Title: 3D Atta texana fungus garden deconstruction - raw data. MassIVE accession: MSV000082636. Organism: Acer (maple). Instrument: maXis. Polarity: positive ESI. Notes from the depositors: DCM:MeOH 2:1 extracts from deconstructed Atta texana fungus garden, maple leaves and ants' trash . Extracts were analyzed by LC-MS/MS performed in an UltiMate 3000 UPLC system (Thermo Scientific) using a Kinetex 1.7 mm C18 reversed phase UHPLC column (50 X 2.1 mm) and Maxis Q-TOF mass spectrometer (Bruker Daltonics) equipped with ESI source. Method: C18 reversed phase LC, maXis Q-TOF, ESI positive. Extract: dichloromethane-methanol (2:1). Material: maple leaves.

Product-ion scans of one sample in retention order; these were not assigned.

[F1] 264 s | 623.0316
269.937 / 4
289.944 / 7
290.930 / 5
291.939 / 4
329.960 / 5
331.954 / 11
351.960 / 9
353.956 / 5
373.970 / 4
393.970 / 20
413.976 / 14
415.971 / 10
455.987 / 20
457.983 / 6
475.994 / 22
477.990 / 38
478.991 / 4
540.005 / 100
541.007 / 12
558.017 / 31
559.019 / 4
623.033 / 100

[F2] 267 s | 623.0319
245.936 / 4
269.938 / 4
287.947 / 6
289.944 / 6
331.955 / 10
349.963 / 4
351.960 / 10
353.956 / 5
393.971 / 26
395.971 / 4
413.977 / 12
415.973 / 14
455.987 / 18
457.983 / 5
475.993 / 22
477.989 / 34
478.988 / 5
540.007 / 92
541.007 / 10
558.015 / 28
559.019 / 4
623.031 / 100

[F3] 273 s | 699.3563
135.115 / 2
167.109 / 2
179.109 / 2
191.064 / 2
193.123 / 4
233.148 / 2
267.154 / 2
269.131 / 4
270.181 / 2
273.095 / 2
325.163 / 2
359.035 / 2
453.211 / 12
454.208 / 4
469.201 / 3
487.214 / 12
488.219 / 4
655.339 / 3
681.337 / 7
682.348 / 3
697.342 / 15
699.356 / 100

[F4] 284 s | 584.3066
160.061 / 9
178.071 / 4
270.171 / 18
288.182 / 100
289.184 / 15
584.306 / 8

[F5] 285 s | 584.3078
136.061 / 4
160.062 / 12
270.173 / 16
288.182 / 100
289.183 / 14
584.311 / 9

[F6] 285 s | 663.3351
136.062 / 6
143.081 / 4
149.127 / 5
151.120 / 3
165.091 / 4
174.102 / 4
191.111 / 5
199.146 / 4
208.137 / 3
212.121 / 4
221.145 / 8
225.131 / 4
242.135 / 4
267.162 / 6
333.154 / 4
364.177 / 4
366.173 / 3
439.198 / 4
622.026 / 5
661.283 / 4
661.323 / 5
663.335 / 100

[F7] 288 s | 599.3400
119.085 / 2
153.019 / 3
193.126 / 3
225.146 / 2
233.123 / 1
241.146 / 2
265.141 / 2
267.157 / 3
269.135 / 2
283.150 / 37
284.154 / 6
285.162 / 2
297.169 / 9
298.168 / 1
325.162 / 1
339.179 / 20
340.184 / 3
353.198 / 3
541.314 / 1
581.329 / 2
599.339 / 100

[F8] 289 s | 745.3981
153.018 / 3
159.124 / 2
167.055 / 4
239.091 / 3
241.100 / 2
267.156 / 7
283.149 / 4
299.067 / 3
300.065 / 2
301.196 / 2
355.076 / 2
359.028 / 3
360.028 / 2
361.023 / 3
407.233 / 2
485.237 / 16
486.234 / 5
501.234 / 8
502.241 / 5
713.359 / 2
743.378 / 5
745.399 / 100

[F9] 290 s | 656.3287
160.062 / 11
178.072 / 4
270.170 / 29
271.174 / 5
288.182 / 100
289.185 / 19
456.223 / 3
656.331 / 26

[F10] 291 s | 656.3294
136.063 / 6
153.022 / 6
160.059 / 17
187.135 / 6
193.123 / 6
212.091 / 12
227.130 / 10
267.157 / 11
269.173 / 7
270.168 / 30
283.152 / 7
288.182 / 100
289.184 / 15
385.236 / 11
413.178 / 9
435.271 / 6
441.263 / 6
456.218 / 7
459.270 / 14
460.275 / 10
653.406 / 6
656.332 / 40

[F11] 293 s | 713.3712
97.099 / 1
149.130 / 1
153.021 / 1
157.100 / 1
179.075 / 1
195.137 / 2
235.125 / 1
275.169 / 1
277.178 / 1
283.154 / 3
453.209 / 12
454.207 / 4
455.217 / 1
483.226 / 1
485.240 / 2
501.228 / 15
502.234 / 3
503.229 / 1
671.365 / 2
711.354 / 7
711.441 / 1
713.372 / 100

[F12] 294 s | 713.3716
163.109 / 1
184.074 / 2
187.148 / 1
193.121 / 3
199.142 / 1
233.158 / 2
235.130 / 2
243.081 / 2
251.083 / 1
269.165 / 1
274.191 / 1
283.154 / 2
333.197 / 1
404.204 / 1
453.212 / 8
454.215 / 3
485.230 / 2
501.227 / 10
502.239 / 6
551.309 / 2
711.353 / 7
713.371 / 100

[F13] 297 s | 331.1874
97.101 / 43
107.079 / 44
109.095 / 51
117.071 / 60
119.086 / 93
125.065 / 44
137.095 / 45
147.119 / 52
151.048 / 43
151.115 / 54
153.134 / 46
163.044 / 49
185.135 / 49
199.007 / 59
207.050 / 59
209.046 / 49
209.101 / 48
214.054 / 54
243.126 / 43
291.188 / 48
298.125 / 46
329.170 / 100

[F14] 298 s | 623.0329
245.939 / 5
287.946 / 6
289.943 / 6
291.939 / 4
329.959 / 5
331.955 / 15
351.958 / 8
353.957 / 5
373.967 / 5
393.970 / 21
395.966 / 4
413.976 / 17
415.970 / 14
455.988 / 19
457.982 / 8
475.995 / 21
477.988 / 37
478.989 / 5
540.006 / 98
541.010 / 13
558.014 / 33
623.031 / 100

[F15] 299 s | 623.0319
269.939 / 5
287.946 / 5
289.944 / 7
290.927 / 5
329.958 / 5
331.953 / 15
333.950 / 6
351.959 / 10
353.956 / 5
373.966 / 5
393.971 / 24
413.977 / 15
415.974 / 16
455.988 / 20
457.984 / 8
475.992 / 23
477.990 / 43
540.005 / 95
541.010 / 12
558.017 / 37
559.020 / 5
623.031 / 100

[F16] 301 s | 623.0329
247.932 / 4
289.941 / 7
290.928 / 5
291.939 / 5
329.958 / 5
331.954 / 12
351.961 / 9
353.953 / 5
373.962 / 4
393.970 / 19
395.968 / 5
413.976 / 15
415.972 / 14
455.988 / 21
457.980 / 5
475.993 / 21
477.987 / 37
478.984 / 4
540.005 / 100
541.008 / 14
558.015 / 36
623.032 / 90

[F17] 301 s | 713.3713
121.108 / 12
133.104 / 7
149.130 / 7
163.116 / 12
175.113 / 7
189.121 / 8
201.060 / 7
251.135 / 13
277.030 / 7
283.152 / 11
290.186 / 8
311.160 / 7
341.030 / 7
453.210 / 7
501.241 / 9
502.236 / 9
681.349 / 16
683.301 / 8
710.434 / 8
711.359 / 22
711.431 / 12
713.372 / 100

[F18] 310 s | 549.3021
145.098 / 6
161.129 / 7
163.105 / 6
171.113 / 8
207.146 / 6
217.158 / 6
247.131 / 7
251.119 / 11
269.137 / 55
277.140 / 8
303.164 / 16
325.163 / 28
333.202 / 34
334.203 / 6
349.159 / 7
430.217 / 8
463.271 / 13
505.284 / 8
531.275 / 11
532.286 / 7
547.268 / 6
549.301 / 100

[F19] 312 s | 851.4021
98.107 / 2
109.028 / 2
117.069 / 2
153.021 / 3
175.112 / 2
194.122 / 2
207.132 / 2
215.142 / 2
221.151 / 2
281.171 / 2
285.104 / 2
335.200 / 2
369.149 / 2
381.196 / 2
465.215 / 3
487.303 / 2
497.282 / 2
627.258 / 12
628.271 / 7
689.354 / 4
699.447 / 2
851.404 / 100

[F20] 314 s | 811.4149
127.038 / 6
147.120 / 6
167.093 / 6
173.043 / 7
189.129 / 5
207.138 / 9
227.139 / 10
241.157 / 7
281.175 / 21
282.178 / 5
319.197 / 5
333.207 / 12
347.092 / 5
349.169 / 7
367.186 / 6
487.302 / 17
501.236 / 13
551.277 / 9
552.279 / 5
552.307 / 6
721.388 / 6
809.390 / 100

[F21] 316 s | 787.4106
120.088 / 8
145.065 / 7
153.020 / 9
163.115 / 10
189.128 / 9
200.152 / 8
207.136 / 10
285.103 / 10
289.163 / 8
333.200 / 40
334.202 / 8
335.230 / 17
353.249 / 23
371.260 / 14
372.262 / 10
389.273 / 24
445.297 / 100
446.296 / 33
447.308 / 8
463.302 / 53
464.307 / 21
477.294 / 8

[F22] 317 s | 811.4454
123.082 / 2
153.021 / 3
161.134 / 2
181.121 / 3
203.135 / 2
211.129 / 2
235.153 / 2
247.084 / 2
276.035 / 2
287.124 / 2
333.201 / 8
485.230 / 2
501.232 / 9
501.281 / 3
551.282 / 5
552.285 / 4
647.349 / 3
684.154 / 2
721.373 / 4
751.313 / 3
809.403 / 24
811.445 / 100

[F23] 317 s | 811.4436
133.028 / 2
153.019 / 4
171.118 / 2
172.123 / 2
181.123 / 2
207.136 / 2
211.116 / 2
299.066 / 2
333.203 / 4
334.210 / 2
355.073 / 2
364.205 / 2
501.229 / 8
501.272 / 5
551.284 / 10
552.289 / 3
691.288 / 3
713.382 / 2
751.309 / 2
779.401 / 2
809.398 / 17
811.444 / 100

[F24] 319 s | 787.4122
129.068 / 4
133.100 / 4
149.099 / 4
151.077 / 4
153.019 / 4
163.111 / 7
197.128 / 3
229.141 / 4
233.153 / 4
277.033 / 4
331.184 / 10
333.209 / 8
353.247 / 15
371.260 / 20
372.260 / 6
389.267 / 14
390.271 / 4
427.285 / 5
445.294 / 100
446.301 / 32
463.309 / 27
464.300 / 7

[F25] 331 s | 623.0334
269.936 / 4
289.943 / 6
290.926 / 4
291.940 / 4
329.955 / 4
331.953 / 16
333.949 / 4
351.959 / 9
371.969 / 4
393.970 / 20
413.978 / 12
415.972 / 13
455.986 / 16
457.983 / 5
475.992 / 22
477.990 / 34
478.989 / 4
540.006 / 100
541.007 / 11
558.016 / 35
559.019 / 4
623.032 / 84

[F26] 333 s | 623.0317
125.991 / 4
269.938 / 6
289.943 / 8
290.924 / 4
311.949 / 5
329.957 / 6
331.953 / 12
351.960 / 8
353.954 / 6
393.968 / 23
413.973 / 13
415.972 / 13
455.988 / 18
457.979 / 4
475.994 / 22
477.987 / 37
478.988 / 5
540.005 / 100
541.009 / 12
558.015 / 36
559.017 / 4
623.031 / 99

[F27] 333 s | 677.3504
125.062 / 2
147.079 / 2
149.131 / 2
161.098 / 2
177.128 / 2
181.119 / 3
184.071 / 2
187.144 / 3
195.137 / 2
235.133 / 3
247.128 / 2
261.218 / 3
277.034 / 2
281.175 / 3
337.102 / 2
453.208 / 17
454.208 / 4
455.223 / 2
465.210 / 16
466.214 / 3
675.372 / 3
677.349 / 100

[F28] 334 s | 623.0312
287.947 / 6
289.943 / 7
311.948 / 4
329.959 / 5
331.953 / 12
333.947 / 4
337.103 / 5
351.958 / 11
353.953 / 6
393.970 / 23
395.967 / 5
413.976 / 11
415.970 / 15
455.985 / 22
457.979 / 5
475.994 / 23
477.988 / 38
478.986 / 5
540.005 / 100
541.009 / 10
558.016 / 33
623.030 / 95

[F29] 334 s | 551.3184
111.003 / 6
119.087 / 7
132.094 / 5
136.060 / 5
143.040 / 6
145.103 / 6
149.132 / 12
163.111 / 5
181.119 / 5
235.132 / 15
239.174 / 5
249.106 / 5
269.174 / 8
275.043 / 5
283.150 / 32
284.155 / 6
291.157 / 9
337.106 / 37
339.179 / 29
340.186 / 6
367.223 / 6
551.317 / 100

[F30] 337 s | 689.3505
145.100 / 1
147.119 / 2
183.115 / 1
207.138 / 1
247.128 / 2
248.131 / 1
266.191 / 1
281.169 / 2
303.160 / 2
381.128 / 2
465.209 / 36
466.210 / 5
467.211 / 1
527.292 / 2
528.317 / 2
687.425 / 2
689.349 / 100

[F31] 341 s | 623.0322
289.945 / 8
290.928 / 4
291.939 / 5
329.956 / 4
331.954 / 11
333.948 / 5
351.962 / 11
353.955 / 5
389.266 / 6
393.971 / 24
413.978 / 18
415.974 / 12
445.297 / 11
455.987 / 21
457.981 / 8
475.995 / 23
477.990 / 43
478.990 / 5
540.006 / 98
541.011 / 11
558.019 / 42
623.032 / 100

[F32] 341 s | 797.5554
109.100 / 6
113.095 / 6
137.096 / 16
155.106 / 8
173.114 / 11
185.130 / 11
187.148 / 6
189.164 / 8
191.178 / 10
199.149 / 8
203.179 / 7
217.156 / 7
245.154 / 11
407.332 / 14
425.341 / 9
435.328 / 6
453.329 / 6
535.279 / 7
739.331 / 7
794.356 / 16
795.366 / 9
795.451 / 100

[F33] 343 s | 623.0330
287.946 / 5
289.947 / 7
329.954 / 5
331.953 / 16
351.958 / 7
353.954 / 7
373.967 / 4
393.972 / 23
395.963 / 6
413.977 / 12
415.975 / 16
445.296 / 5
455.988 / 21
457.984 / 6
475.992 / 23
477.990 / 40
478.989 / 5
540.007 / 100
541.010 / 14
558.014 / 38
559.020 / 5
623.032 / 89

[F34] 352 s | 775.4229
95.087 / 1
121.101 / 1
145.101 / 1
153.019 / 1
171.117 / 1
181.120 / 1
184.072 / 1
201.126 / 1
207.139 / 1
247.131 / 1
281.176 / 2
333.204 / 3
465.209 / 18
466.212 / 4
467.212 / 1
469.214 / 1
551.284 / 8
552.283 / 2
613.366 / 1
677.349 / 2
773.416 / 1
775.425 / 100

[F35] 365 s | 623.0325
247.931 / 4
269.937 / 5
287.944 / 5
289.941 / 7
292.927 / 5
331.954 / 10
333.948 / 6
351.960 / 8
353.957 / 4
393.970 / 20
395.965 / 5
413.976 / 13
415.972 / 13
455.987 / 22
457.984 / 7
475.994 / 22
477.989 / 34
540.006 / 95
541.008 / 11
558.016 / 31
559.025 / 5
623.031 / 100

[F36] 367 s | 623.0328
125.990 / 4
269.935 / 4
274.933 / 5
289.944 / 5
290.925 / 4
291.939 / 4
329.958 / 5
331.954 / 10
351.962 / 9
373.964 / 5
393.970 / 20
395.968 / 5
413.976 / 17
415.972 / 17
455.986 / 18
457.982 / 8
475.994 / 20
477.990 / 43
540.006 / 100
541.007 / 12
558.017 / 31
623.033 / 86

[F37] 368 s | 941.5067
175.151 / 1
215.143 / 1
245.142 / 1
267.161 / 2
268.161 / 2
321.242 / 1
335.254 / 2
336.261 / 1
337.276 / 1
447.251 / 2
528.373 / 1
546.388 / 1
547.395 / 1
663.282 / 5
664.288 / 2
665.295 / 1
681.341 / 5
682.354 / 3
779.445 / 1
867.462 / 1
939.533 / 2
941.508 / 100

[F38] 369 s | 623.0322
289.942 / 5
291.939 / 6
329.959 / 5
331.955 / 12
333.946 / 5
351.962 / 11
353.960 / 6
391.974 / 5
393.972 / 22
395.966 / 4
413.977 / 13
415.973 / 18
455.986 / 21
457.980 / 6
475.993 / 23
477.990 / 43
478.986 / 6
540.006 / 94
541.009 / 13
558.016 / 35
559.019 / 6
623.033 / 100

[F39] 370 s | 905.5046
167.060 / 4
181.123 / 6
193.120 / 3
211.129 / 3
239.096 / 7
267.157 / 4
299.062 / 5
309.173 / 3
313.275 / 5
314.275 / 3
335.260 / 8
355.069 / 4
356.074 / 5
359.032 / 3
429.086 / 6
435.280 / 3
608.278 / 4
659.360 / 4
660.361 / 3
902.499 / 3
903.505 / 7
905.508 / 100

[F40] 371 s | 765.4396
184.073 / 4
193.125 / 1
267.155 / 2
269.135 / 2
317.209 / 1
335.263 / 2
443.192 / 1
469.206 / 2
487.213 / 11
488.216 / 4
519.292 / 13
520.301 / 3
521.295 / 1
607.257 / 3
721.414 / 4
722.421 / 1
723.419 / 1
747.429 / 7
748.433 / 3
749.431 / 1
763.427 / 4
765.439 / 100

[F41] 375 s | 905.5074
227.128 / 5
239.095 / 4
283.153 / 5
299.061 / 4
300.053 / 4
307.152 / 3
313.274 / 9
335.257 / 10
336.262 / 2
355.066 / 3
359.040 / 3
393.146 / 2
427.197 / 8
429.088 / 4
457.374 / 2
475.274 / 3
519.285 / 5
520.290 / 3
629.237 / 5
649.281 / 6
903.492 / 11
905.505 / 100

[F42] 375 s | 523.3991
95.051 / 25
105.071 / 10
111.047 / 8
121.105 / 10
133.104 / 15
135.116 / 8
145.100 / 9
147.119 / 16
149.138 / 9
157.102 / 10
175.115 / 12
184.072 / 12
193.120 / 67
211.132 / 8
223.137 / 16
257.245 / 16
258.248 / 9
267.157 / 95
268.155 / 13
313.274 / 100
314.279 / 16
521.301 / 17

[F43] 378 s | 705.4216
119.085 / 16
121.104 / 15
145.100 / 16
163.076 / 15
173.099 / 16
184.073 / 29
187.147 / 26
207.139 / 16
267.163 / 23
335.262 / 20
361.241 / 19
365.133 / 82
366.139 / 23
405.259 / 19
529.392 / 100
530.395 / 20
539.262 / 23
613.372 / 16
701.429 / 18
702.436 / 18
703.443 / 31
705.420 / 39

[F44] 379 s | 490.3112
125.130 / 2
131.068 / 3
133.086 / 17
135.098 / 2
146.099 / 2
166.090 / 2
175.097 / 2
177.113 / 11
178.123 / 2
193.087 / 2
195.123 / 2
217.103 / 2
221.137 / 9
239.146 / 2
254.141 / 3
283.174 / 6
305.154 / 2
319.134 / 2
331.174 / 3
433.239 / 2
487.318 / 5
490.310 / 100

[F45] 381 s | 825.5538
133.086 / 1
177.110 / 1
184.072 / 1
825.553 / 100

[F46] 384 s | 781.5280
133.085 / 1
781.525 / 100

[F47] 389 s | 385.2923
105.071 / 10
121.101 / 8
131.085 / 9
143.084 / 9
145.101 / 13
149.094 / 8
151.077 / 20
152.079 / 9
157.101 / 10
161.133 / 9
165.092 / 19
169.103 / 12
171.118 / 10
175.112 / 15
177.089 / 8
181.104 / 8
186.103 / 10
189.125 / 8
201.122 / 10
212.127 / 14
243.118 / 8
385.291 / 100

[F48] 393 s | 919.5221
163.109 / 1
190.127 / 1
267.155 / 5
268.161 / 2
283.149 / 2
313.269 / 3
335.263 / 2
457.263 / 2
461.295 / 2
503.375 / 6
504.376 / 3
506.397 / 2
507.397 / 1
561.410 / 2
562.421 / 3
659.376 / 6
660.357 / 3
663.288 / 2
758.467 / 2
916.521 / 2
917.510 / 2
919.522 / 100

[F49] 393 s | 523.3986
95.052 / 4
104.107 / 12
124.999 / 3
147.119 / 6
175.112 / 4
184.073 / 100
193.123 / 27
257.253 / 3
258.108 / 3
267.158 / 24
268.160 / 5
313.273 / 30
314.277 / 3
341.304 / 4
505.393 / 4
506.358 / 4

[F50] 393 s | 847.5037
127.040 / 6
235.132 / 26
259.133 / 13
267.159 / 15
273.145 / 8
301.140 / 15
309.168 / 27
313.272 / 100
314.277 / 24
393.195 / 5
505.387 / 7
506.394 / 5
523.401 / 15
535.287 / 7
547.399 / 17
548.405 / 10
601.405 / 8
613.409 / 9
631.421 / 5
844.480 / 6
845.501 / 57
847.508 / 14

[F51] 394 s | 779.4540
127.041 / 1
184.075 / 1
243.080 / 1
267.161 / 2
283.152 / 5
313.275 / 1
335.256 / 2
336.261 / 1
359.174 / 1
497.312 / 1
501.229 / 7
502.236 / 2
505.392 / 1
519.293 / 18
520.296 / 6
521.294 / 1
617.391 / 1
693.420 / 1
721.416 / 1
777.465 / 1
779.455 / 100

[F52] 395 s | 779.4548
193.124 / 1
261.220 / 1
267.163 / 1
283.151 / 3
284.156 / 1
313.273 / 1
335.254 / 1
501.231 / 6
502.234 / 2
519.292 / 14
520.295 / 3
521.293 / 1
617.390 / 1
779.454 / 100

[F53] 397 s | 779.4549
184.073 / 1
193.120 / 1
194.126 / 1
243.085 / 1
267.157 / 2
268.164 / 1
269.166 / 1
283.153 / 4
284.153 / 1
335.258 / 1
336.261 / 1
337.271 / 1
501.230 / 12
502.234 / 3
503.232 / 1
519.292 / 14
520.296 / 5
617.411 / 1
777.431 / 1
779.455 / 100

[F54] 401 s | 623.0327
269.939 / 6
289.943 / 7
291.939 / 5
331.955 / 13
349.968 / 4
351.959 / 6
353.956 / 4
371.969 / 4
373.963 / 5
391.979 / 5
393.970 / 19
413.977 / 15
415.974 / 16
455.986 / 17
457.983 / 8
475.995 / 22
477.990 / 40
478.993 / 5
540.006 / 100
541.008 / 11
558.014 / 31
623.032 / 86

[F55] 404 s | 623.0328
204.973 / 5
269.939 / 6
287.944 / 5
289.943 / 6
290.927 / 7
291.933 / 4
331.953 / 15
351.961 / 12
353.958 / 5
393.971 / 25
395.967 / 6
413.976 / 18
415.971 / 16
455.988 / 20
457.985 / 6
475.994 / 26
477.989 / 45
478.986 / 5
540.006 / 100
541.009 / 13
558.017 / 36
623.031 / 84

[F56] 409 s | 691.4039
119.086 / 2
145.103 / 2
163.108 / 2
173.123 / 2
184.072 / 5
227.128 / 2
229.141 / 4
235.131 / 2
261.221 / 2
273.150 / 2
335.258 / 4
413.177 / 17
414.177 / 2
497.311 / 2
519.293 / 24
520.299 / 7
529.347 / 2
591.439 / 3
592.442 / 2
688.437 / 2
689.431 / 2
691.403 / 100

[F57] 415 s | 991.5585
149.096 / 1
175.110 / 1
184.075 / 1
269.177 / 1
275.196 / 1
299.150 / 1
313.276 / 2
335.256 / 4
336.257 / 1
347.091 / 1
349.238 / 1
361.177 / 1
531.396 / 1
681.346 / 5
682.351 / 2
713.334 / 4
714.333 / 1
829.505 / 2
830.510 / 1
987.575 / 1
989.565 / 2
991.562 / 100

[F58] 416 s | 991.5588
119.083 / 2
171.110 / 2
269.178 / 2
309.279 / 2
313.280 / 1
333.202 / 2
335.257 / 7
336.265 / 2
337.260 / 1
359.220 / 3
681.341 / 5
682.354 / 3
713.339 / 3
714.336 / 2
829.506 / 2
830.526 / 2
900.526 / 1
987.581 / 2
988.524 / 2
988.590 / 2
989.548 / 6
991.561 / 100

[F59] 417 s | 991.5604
107.086 / 1
184.071 / 1
219.119 / 1
257.198 / 1
275.201 / 2
309.280 / 1
335.259 / 3
336.260 / 3
530.396 / 1
610.448 / 1
681.343 / 6
682.348 / 4
713.332 / 4
714.346 / 1
715.329 / 1
829.514 / 1
893.486 / 1
987.525 / 2
987.582 / 2
988.550 / 2
989.541 / 2
991.559 / 100

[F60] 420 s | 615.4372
105.070 / 47
119.086 / 80
121.099 / 61
133.101 / 95
135.116 / 65
145.100 / 100
147.117 / 50
163.110 / 76
167.107 / 48
169.101 / 40
171.115 / 76
173.135 / 68
175.149 / 47
181.122 / 81
185.135 / 55
191.144 / 47
197.133 / 41
199.147 / 45
209.135 / 40
221.154 / 44
223.145 / 56
463.266 / 65
